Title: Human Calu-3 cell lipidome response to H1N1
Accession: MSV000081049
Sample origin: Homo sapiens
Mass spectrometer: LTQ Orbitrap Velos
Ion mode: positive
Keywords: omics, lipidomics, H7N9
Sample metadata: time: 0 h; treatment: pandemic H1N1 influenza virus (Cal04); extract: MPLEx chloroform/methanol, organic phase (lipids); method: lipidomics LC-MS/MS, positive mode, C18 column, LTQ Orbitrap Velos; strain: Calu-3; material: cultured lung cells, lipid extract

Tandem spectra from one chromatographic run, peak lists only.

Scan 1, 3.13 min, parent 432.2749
above 60% of base peak: 133.0841 | 25-60%: 177.1096 | 5-25%: 415.2483 | below 5%: 131.0683 / 221.1351

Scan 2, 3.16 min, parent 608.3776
above 60% of base peak: 133.0842 | 5-25%: 131.0686 / 177.1095 | below 5%: 175.0938

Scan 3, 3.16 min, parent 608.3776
above 60% of base peak: 591.4637 | 25-60%: 526.0085 | 5-25%: 444.1156 / 461.1978 / 473.6957 / 487.8601 / 527.2766 / 540.4254 / 564.2492 / 565.4733

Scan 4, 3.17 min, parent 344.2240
above 60% of base peak: 104.9909 / 133.0840 | 25-60%: 327.0346 | 5-25%: 128.9518 / 160.0323 / 177.1099 / 180.9756 / 239.1441 / 262.9781 / 327.1967

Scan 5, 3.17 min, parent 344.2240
above 60% of base peak: 263.0204 | 5-25%: 260.0412 / 261.1420 / 262.0955 / 278.0284 / 285.2853 / 287.3177 / 312.0524 / 315.9130

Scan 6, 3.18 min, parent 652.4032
above 60% of base peak: 160.0324 | 25-60%: 324.0363 | 5-25%: 133.0842 / 176.0634 / 242.0342 | below 5%: 177.1097 / 268.9948

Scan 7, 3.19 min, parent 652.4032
above 60% of base peak: 488.0945 / 570.1556 | 5-25%: 474.0407 / 504.3582 / 505.2137 / 531.5579 / 544.0300 / 569.4697 / 571.0743 / 629.3034

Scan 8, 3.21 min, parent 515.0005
above 60% of base peak: 186.9927 | 25-60%: 104.9910 / 268.9946

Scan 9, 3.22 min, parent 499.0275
above 60% of base peak: 186.9927 | 25-60%: 104.9910 / 268.9946 | 5-25%: 171.0193 / 253.0211

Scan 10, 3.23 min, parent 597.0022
above 60% of base peak: 186.9928 | 25-60%: 104.9910 / 268.9945

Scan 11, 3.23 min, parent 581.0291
above 60% of base peak: 186.9926 / 268.9944 | 25-60%: 104.9909 | 5-25%: 171.0191 / 253.0208

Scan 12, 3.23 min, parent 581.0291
above 60% of base peak: 432.9672 / 499.0222 | 25-60%: 417.0114 | 5-25%: 537.0441 | below 5%: 268.9204 / 498.0924 / 515.0236
